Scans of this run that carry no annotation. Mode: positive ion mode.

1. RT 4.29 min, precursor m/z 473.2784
426.8795:44 386.8668:61 343.1724:52 263.1389:45 246.1374:68 245.1284:775 233.1663:76 229.1542:162 218.1386:163 217.1336:999 199.1832:68 120.0804:222 116.0716:242 86.0984:121

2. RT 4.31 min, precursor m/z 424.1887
303.1703:84 299.1027:48 298.0956:52 297.0889:41 210.0592:53 193.0966:87 181.1043:75 180.1022:999 166.0855:181 129.1008:46 124.0755:118 104.1089:53

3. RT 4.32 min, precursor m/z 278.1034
234.0826:64 214.0867:140 186.0937:92 131.0462:59 120.0816:999 113.0247:114 104.0599:55 103.0553:174 86.0976:60 85.0298:120 84.0824:58

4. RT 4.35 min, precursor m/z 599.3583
583.3121:62 526.2892:168 498.2934:100 414.2078:86 413.2024:517 401.2222:103 389.2395:117 385.2084:310 369.2852:270 316.1498:71 301.1239:149 300.1186:965 285.2003:157 284.1967:932 282.1096:142 276.1565:135 258.1429:78 228.1777:87 227.1750:842 201.1234:88 200.1831:186 199.1802:999 185.0940:84 171.1117:61 147.1117:110 143.1192:211 130.0879:58 86.0975:634

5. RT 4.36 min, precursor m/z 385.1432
303.1699:63 181.1059:104 180.1020:999 124.0759:148

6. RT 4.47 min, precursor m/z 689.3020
689.3069:50 611.2729:41 553.2652:81 535.2514:44 465.1760:86 464.1742:215 463.1703:999 446.1644:69 445.1602:185 427.1577:42 319.1284:64 192.1061:81

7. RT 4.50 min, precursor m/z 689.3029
689.3088:64 653.2816:72 635.2704:82 611.2675:60 593.2679:67 553.2640:100 536.2525:42 535.2562:41 464.1746:285 463.1719:999 445.1607:211 427.1466:52 347.1663:43 345.1498:69 335.1601:73 327.1318:44 319.1288:67 205.0945:72 192.0996:50 180.1051:43 86.0974:49

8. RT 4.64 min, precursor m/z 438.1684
324.1349:70 313.0872:155 308.0898:53 297.1450:155 296.1440:999 225.0645:60 199.0667:42 198.0572:148 197.0753:518 180.0466:220 152.0579:58 136.0761:52 124.0740:44

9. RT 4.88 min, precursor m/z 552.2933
552.2920:288 534.2833:104 184.0733:999 104.1075:237 86.0991:42

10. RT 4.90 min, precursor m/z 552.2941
552.2891:266 535.2846:71 534.2883:88 185.0767:68 184.0732:999 173.0898:52 125.0007:60 104.1081:281 86.0974:66

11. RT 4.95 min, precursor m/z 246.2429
246.2418:999 228.2318:227 106.0878:49 102.0916:56 88.0769:204

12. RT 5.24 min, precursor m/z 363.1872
363.1864:999 346.1824:38 345.1766:238 307.1542:23 135.1182:33 122.9771:65 121.0999:28 104.9681:104

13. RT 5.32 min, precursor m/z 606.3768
606.3695:63 589.3655:140 588.3647:362 586.3392:46 505.3159:47 331.2646:42 185.0759:87 184.0735:999 104.1082:212 86.0987:52

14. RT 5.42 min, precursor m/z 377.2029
377.2024:999 375.2112:29 361.1931:13 360.1942:32 359.1918:254 237.2191:11 126.0996:10 123.1164:16 122.9790:77 121.1029:20 111.1187:20 109.1009:24 104.9688:144 102.9523:17 97.1016:23 97.0658:16 95.0866:13 93.0709:25 83.0873:11

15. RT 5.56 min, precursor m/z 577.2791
577.2779:999 562.3115:9 545.3170:5 544.3088:48 526.2924:11 458.3313:6 457.3293:13 184.0719:5 164.9208:14 160.9493:8 148.0053:15 144.9374:5 142.9392:93

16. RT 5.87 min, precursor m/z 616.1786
616.1768:999 614.1757:113 613.3231:64 559.2690:58 558.1699:174 558.0150:52 557.1654:444 555.1707:50 540.0106:169 478.0022:63 475.9887:64 393.9701:77

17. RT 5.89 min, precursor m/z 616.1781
616.1755:999 614.1783:60 558.1697:155 557.1629:400 540.0074:93 475.9951:51 415.9704:38 359.2917:40 351.9526:35 289.9422:31

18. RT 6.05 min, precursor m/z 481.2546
479.3918:52 437.2595:75 436.2525:310 435.2482:999 402.3383:49 401.3408:81 399.3274:48 383.3269:89 255.2097:46 215.1799:132 203.1810:53 201.1657:60 189.1600:76 175.1455:67 149.1349:62

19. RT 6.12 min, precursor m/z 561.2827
561.2832:999 559.2673:34 160.9480:10 148.0039:14 144.9348:14 142.9385:196

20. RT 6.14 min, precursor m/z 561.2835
561.2828:999 559.2692:60 541.2568:16 529.3062:8 528.3105:29 527.3024:11 526.2948:59 160.9496:16 148.0036:103 142.9392:205

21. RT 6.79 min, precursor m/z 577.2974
577.2991:999 198.9730:39

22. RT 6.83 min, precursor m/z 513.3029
513.3033:999 433.2104:76 203.0545:123 185.0432:97 184.0745:109 176.0679:85 135.0021:125

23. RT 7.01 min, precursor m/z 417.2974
417.2966:999 400.2912:67 399.2885:138 128.9559:33

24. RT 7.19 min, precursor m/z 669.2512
603.2622:129 602.2664:304 601.2635:999

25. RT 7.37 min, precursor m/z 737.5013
737.5020:999 602.2657:61 601.2628:183 200.9546:52 184.0731:69

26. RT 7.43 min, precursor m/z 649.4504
649.4508:999 505.2374:68 371.1749:63 128.9560:49

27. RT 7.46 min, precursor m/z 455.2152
455.2150:249 439.2135:41 438.2058:189 437.2032:999 142.9495:120 124.9378:275

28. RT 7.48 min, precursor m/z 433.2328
433.2312:787 431.3239:111 430.3229:356 415.2216:106 353.2668:82 314.2766:266 313.2740:999 226.9494:44 195.0028:398 176.9944:51 158.9649:115 120.9654:160 90.9781:84

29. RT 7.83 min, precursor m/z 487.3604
487.3615:999 485.1120:261 371.1735:66 158.9631:53

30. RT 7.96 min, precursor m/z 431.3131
431.3133:999 429.2658:75 374.2149:71 373.2087:226 301.1396:40

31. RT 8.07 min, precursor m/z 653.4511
651.3716:104 350.2150:266 349.2112:999

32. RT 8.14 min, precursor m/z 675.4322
376.2274:48 375.2264:244 373.2189:41 350.2162:200 349.2113:999

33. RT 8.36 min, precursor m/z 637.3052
637.3037:295 583.2442:59 582.2477:183 581.2420:999 526.1818:116 525.1790:395 469.1151:108 394.0875:55 393.0857:449 338.0263:60 337.0223:309 295.1101:51 239.0468:83 184.8924:47 147.1216:88

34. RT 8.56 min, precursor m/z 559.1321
559.1324:999 198.9755:70 184.8871:73

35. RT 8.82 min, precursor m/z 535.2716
535.2703:999 508.2819:72 507.2759:124 447.2227:84 282.2797:49 184.8879:212

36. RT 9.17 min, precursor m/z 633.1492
633.1489:999 356.0739:21 284.8138:53 184.8906:28 145.0510:25

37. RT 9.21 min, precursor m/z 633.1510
633.1491:999 352.8002:36 184.8876:61

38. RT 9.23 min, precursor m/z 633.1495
633.1496:999 358.0638:22 357.0698:18 284.8153:26 184.8913:55 162.9063:19 127.0383:26

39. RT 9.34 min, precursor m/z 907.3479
907.3486:999 575.1210:12 284.8137:26

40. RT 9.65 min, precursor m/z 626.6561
625.0379:92 624.0351:840 623.0316:999 622.0297:80 542.0172:45 541.0081:120 540.0110:46 479.9866:48 351.9549:44 190.9017:246

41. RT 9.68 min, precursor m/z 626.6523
625.0316:94 624.0343:781 623.0311:999 560.0236:51 559.0217:76 542.0092:122 541.0073:174 479.9880:47 478.9962:55 477.9923:53 456.9919:63 416.9803:45 393.9700:58 274.9371:45 208.9119:52 190.9017:284

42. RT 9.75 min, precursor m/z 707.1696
707.1688:999 284.8124:45

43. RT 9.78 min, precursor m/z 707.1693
707.1677:999

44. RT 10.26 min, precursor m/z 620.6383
558.0172:310 541.0099:84 540.0059:999 478.9863:43 477.9892:419 475.9917:244 457.9840:78 455.9875:181 415.9734:139 413.9768:134 393.9705:270 373.9637:41 353.9566:45 351.9590:91 331.9531:125 291.9398:44 289.9443:50 284.8152:46 274.9347:40

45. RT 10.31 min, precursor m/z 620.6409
558.0164:332 541.0075:120 540.0065:999 478.9843:53 477.9886:359 475.9952:220 457.9828:47 455.9891:212 415.9739:133 413.9760:135 393.9714:237 353.9541:46 351.9612:87 331.9535:134 329.9615:40 290.9261:42 289.9423:75 287.9512:45 284.8131:41 269.9360:55

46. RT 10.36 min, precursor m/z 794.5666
288.9958:45 284.8133:79 208.9138:122 191.9022:142 190.9014:999

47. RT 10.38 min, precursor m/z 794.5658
288.9991:46 284.8160:100 208.9114:105 191.9026:125 190.9010:999

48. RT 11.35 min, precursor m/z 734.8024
691.5114:44 362.9261:117 227.9538:50 226.9514:999 158.9648:246 90.9778:70

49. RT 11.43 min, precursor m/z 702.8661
430.9153:52 362.9251:95 294.9379:55 228.9575:54 226.9517:999 158.9637:307 90.9783:101

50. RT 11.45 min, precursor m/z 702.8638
362.9270:155 294.9370:43 227.9541:43 226.9510:999 200.9512:77 158.9641:280 90.9774:77

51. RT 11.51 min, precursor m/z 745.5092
685.4427:53 404.9158:66 336.9252:98 226.9496:198 200.9519:321 158.9645:60 90.9784:47 84.0685:41 83.0621:999

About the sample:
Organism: Kyphosus hawaiiensis
Acquired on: maXis
Preparation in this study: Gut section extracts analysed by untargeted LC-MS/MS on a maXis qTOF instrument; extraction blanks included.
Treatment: Gracilaria diet
Material: gut (foregut or midgut)
Setting: farmed
Data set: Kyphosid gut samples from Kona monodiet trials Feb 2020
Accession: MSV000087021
